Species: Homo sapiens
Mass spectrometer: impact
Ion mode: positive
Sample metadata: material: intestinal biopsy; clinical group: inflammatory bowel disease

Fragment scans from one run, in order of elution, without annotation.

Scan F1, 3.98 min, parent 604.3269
89.0582 5
124.0802 5
129.0991 4
133.0845 8
299.1432 4
601.3182 5
601.8150 4
602.3175 4
604.3247 100

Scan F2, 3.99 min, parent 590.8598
343.1599 100
344.1637 25
345.1672 4
466.2261 8
467.2331 6
468.2332 3
589.2911 9

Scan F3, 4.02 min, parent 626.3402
133.0837 2
478.9819 3
539.9977 3
541.0001 12
542.0023 3
559.0146 4
622.0180 6
623.0217 100
624.0241 28
626.3401 15

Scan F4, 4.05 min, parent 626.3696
133.0836 3
415.9642 2
476.9913 3
478.9872 3
539.9982 3
541.0026 10
559.0103 3
622.0185 6
623.0220 100
624.0250 31

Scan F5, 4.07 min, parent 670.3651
89.0582 3
110.0704 3
120.0777 3
129.1012 5
133.0824 4
166.0851 3
188.1008 5
622.0269 3
667.3544 5
670.3657 100

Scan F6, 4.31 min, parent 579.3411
80.0547 16
89.0592 63
102.0672 36
124.0799 39
131.0676 11
133.0839 100
146.0947 16
155.0969 11
168.1013 10
177.1089 34

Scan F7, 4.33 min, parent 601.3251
89.0593 37
102.0675 17
133.0842 55
144.0753 41
146.0880 11
166.0878 17
177.1094 25
599.3192 24
599.6520 19
601.3253 100

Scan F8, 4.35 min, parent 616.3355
89.0583 32
102.0660 33
133.0835 100
146.0916 31
166.0877 31
177.1094 77
539.9998 34
558.0062 35
613.9953 32
616.3332 98

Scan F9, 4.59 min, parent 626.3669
89.0585 7
124.0790 4
133.0837 12
177.1097 7
539.9999 4
540.9976 12
559.0093 4
622.0138 4
623.0210 100
624.0228 33

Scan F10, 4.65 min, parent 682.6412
80.0540 18
89.0588 43
102.0661 31
124.0780 39
133.0838 100
144.0737 32
146.0910 24
166.0876 22
177.1097 51
188.1001 13

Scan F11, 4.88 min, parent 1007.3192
89.0591 51
124.0787 26
133.0840 100
144.0754 26
166.0873 32
177.1098 57
188.1002 23
210.1139 17
221.1337 17
1007.3130 82

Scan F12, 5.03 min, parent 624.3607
393.9646 2
455.9804 2
475.9865 3
477.9828 4
539.9977 12
558.0074 4
622.0190 100

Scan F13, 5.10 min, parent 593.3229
89.0579 5
124.0759 7
180.0993 100
181.1015 12
301.1481 15
303.1655 38
304.1691 10
343.1593 16
344.1654 8
468.2427 7

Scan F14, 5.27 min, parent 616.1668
393.9600 5
455.9822 4
475.9913 6
477.9791 8
539.9999 19
557.1548 37
558.0092 5
558.1603 16
614.1692 9
616.1667 100

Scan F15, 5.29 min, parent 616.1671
413.9658 3
415.9676 3
477.9827 4
539.9983 8
557.1540 41
558.0090 4
558.1611 14
559.1586 5
614.1725 5
616.1679 100

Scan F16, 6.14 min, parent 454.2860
95.0850 2
98.9838 3
155.0085 4
239.2338 4
282.2743 16
283.2776 4
313.2693 100
314.2726 26
315.2796 3

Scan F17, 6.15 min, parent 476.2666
120.9651 7
194.9993 18
313.2686 51
314.2703 17
415.2143 16
433.2261 100
434.2285 38
449.1901 10
450.1934 6
476.2669 11

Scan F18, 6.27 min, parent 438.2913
84.0799 2
155.0077 6
266.2801 100
267.2833 20
268.2894 3
284.2905 20
285.2943 3
364.2562 6
420.2796 5
438.2913 8

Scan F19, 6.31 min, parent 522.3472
86.0959 3
104.1057 19
124.9981 5
184.0705 100
185.0735 6
258.1056 3
339.2840 4
504.3372 5
522.3477 26

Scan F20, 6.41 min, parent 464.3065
98.9841 2
155.0088 6
292.2960 100
293.2995 19
310.3073 33
311.3090 7
390.2684 9
446.2992 7
464.3051 14

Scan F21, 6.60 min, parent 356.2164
131.0474 28
133.0980 5
135.0416 100
136.0453 13
161.0551 5
175.0751 7
215.1019 6
255.1334 8

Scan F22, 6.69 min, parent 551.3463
155.0066 2
184.0705 32
367.3112 4
551.3464 100

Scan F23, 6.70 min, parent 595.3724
213.0560 4
595.3730 100

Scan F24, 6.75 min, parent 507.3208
104.1062 14
184.0704 8
367.3156 8
449.2329 11
507.3209 100

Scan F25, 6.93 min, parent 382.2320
84.0807 7
98.0592 10
131.0461 26
135.0433 69
136.0445 7
157.0619 5
161.0547 13
164.1097 5
283.1600 10
382.2306 100

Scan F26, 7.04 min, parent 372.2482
86.0965 6
112.0744 7
135.0415 100
136.0427 6
163.0684 5
250.2120 6
372.2477 42

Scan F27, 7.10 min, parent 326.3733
186.2190 22
187.2227 5
200.8011 6
326.3726 100

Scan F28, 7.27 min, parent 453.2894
112.9983 51
113.1310 4
169.0233 69
187.0336 5
267.2654 6
341.3000 100
342.3018 26

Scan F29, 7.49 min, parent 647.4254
343.1897 100
344.1927 21
345.1971 3
361.2002 28
362.2025 6

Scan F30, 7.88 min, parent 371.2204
371.2199 100
